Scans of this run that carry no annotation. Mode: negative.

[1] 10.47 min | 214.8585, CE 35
65.9570 7
66.9649 13
93.0526 3
94.9796 14
112.9220 2
140.9074 3
142.9150 11
142.9964 3
143.9999 3
144.0079 6
147.0999 5
149.1155 9
171.0193 2
172.9338 3
188.8791 100
214.8586 3

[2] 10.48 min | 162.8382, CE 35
82.0396 1
119.0489 1
121.0508 2
162.8382 100

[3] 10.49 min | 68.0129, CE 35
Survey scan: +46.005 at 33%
50.0024 32
55.6688 2
68.0129 100

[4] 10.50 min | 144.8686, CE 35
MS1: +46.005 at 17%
69.9396 1
72.9419 3
74.9391 1
83.0490 2
101.0596 4
103.0498 1
108.8782 1
118.0399 8
144.8687 100

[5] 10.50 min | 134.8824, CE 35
72.9919 1
75.0075 10
89.0232 1
99.9245 2
134.8825 100

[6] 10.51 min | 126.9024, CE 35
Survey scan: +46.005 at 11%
52.9534 3
69.9081 3
76.0297 2
76.0456 2
90.9187 3
126.9025 100

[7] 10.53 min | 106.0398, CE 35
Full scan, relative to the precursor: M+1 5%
59.9953 1
64.0181 12
65.0133 17
79.0289 1
106.0399 100

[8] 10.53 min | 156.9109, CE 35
61.9871 100
65.0133 2
93.0527 6
115.0291 2
130.0400 6
156.9110 38

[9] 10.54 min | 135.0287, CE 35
59.0126 8
71.0125 4
72.9919 11
75.0075 100
89.0231 9
99.9246 11
135.0287 35

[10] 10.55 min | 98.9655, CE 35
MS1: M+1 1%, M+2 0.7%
59.9132 71
62.0351 72
63.7265 64
64.6841 100
65.4364 85
67.4092 93
67.5088 83
70.2855 93
70.3076 91
70.3358 77
73.3675 74
73.3993 87
92.3641 87

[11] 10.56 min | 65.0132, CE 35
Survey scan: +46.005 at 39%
63.9613 1
64.0054 3
65.0133 100

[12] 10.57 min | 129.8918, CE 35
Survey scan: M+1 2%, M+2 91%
129.8919 100
130.0400 2

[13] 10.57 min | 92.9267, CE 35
55.9004 2
65.0133 4
72.0729 2
73.0101 2
92.9268 100

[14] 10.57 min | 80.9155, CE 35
80.9156 100
80.9639 2
81.0446 1

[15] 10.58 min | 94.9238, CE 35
76.9688 100
94.9239 11

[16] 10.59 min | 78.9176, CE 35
78.9177 100

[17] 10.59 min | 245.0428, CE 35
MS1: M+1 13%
78.9578 59
96.9683 5
152.9949 89
171.0056 37
217.1850 2
245.0430 100

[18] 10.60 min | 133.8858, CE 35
65.0132 1
92.0131 1
107.0239 1
133.8860 100

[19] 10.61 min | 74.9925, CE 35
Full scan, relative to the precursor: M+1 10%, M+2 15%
74.9390 2
74.9926 100

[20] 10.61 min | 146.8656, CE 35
63.9843 1
65.0134 1
78.9213 1
87.0073 1
105.0446 2
106.0399 1
116.9114 1
119.0240 1
140.9017 1
146.8658 100

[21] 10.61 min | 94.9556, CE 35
76.9688 100
94.9560 2

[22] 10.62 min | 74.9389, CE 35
59.9661 37
74.9390 100

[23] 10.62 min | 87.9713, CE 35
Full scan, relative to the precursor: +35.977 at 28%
57.7002 96
60.7988 81
62.1237 92
69.8072 100
74.9862 90

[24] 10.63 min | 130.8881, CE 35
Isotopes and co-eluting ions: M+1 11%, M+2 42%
130.8882 100

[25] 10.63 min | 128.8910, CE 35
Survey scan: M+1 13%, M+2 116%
128.8911 100

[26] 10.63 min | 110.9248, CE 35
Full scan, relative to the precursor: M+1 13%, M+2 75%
55.9977 1
62.9365 1
89.1032 1
98.9436 1
110.9249 100

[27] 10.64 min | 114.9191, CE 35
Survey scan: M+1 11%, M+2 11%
51.0570 1
60.0584 1
65.0817 1
70.0762 1
71.0126 1
71.0490 1
86.1203 1
96.1176 1
99.8994 1
111.1382 1
112.9221 1
114.9191 100

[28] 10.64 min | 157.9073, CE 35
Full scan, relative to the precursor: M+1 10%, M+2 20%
61.9871 100
157.9073 67

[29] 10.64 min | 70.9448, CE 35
54.1302 8
54.3959 7
64.0531 9
66.9566 12
67.0282 9
68.4061 8
70.9448 100

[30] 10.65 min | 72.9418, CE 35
52.9602 10
55.0049 11
56.4306 10
56.9055 10
57.0244 9
69.9242 11
72.9419 100

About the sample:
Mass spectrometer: Q Exactive
Preparation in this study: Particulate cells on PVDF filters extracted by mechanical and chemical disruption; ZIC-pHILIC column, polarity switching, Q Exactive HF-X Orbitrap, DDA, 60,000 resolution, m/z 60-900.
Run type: pooled QC
Method: HILIC negative mode DDA
Run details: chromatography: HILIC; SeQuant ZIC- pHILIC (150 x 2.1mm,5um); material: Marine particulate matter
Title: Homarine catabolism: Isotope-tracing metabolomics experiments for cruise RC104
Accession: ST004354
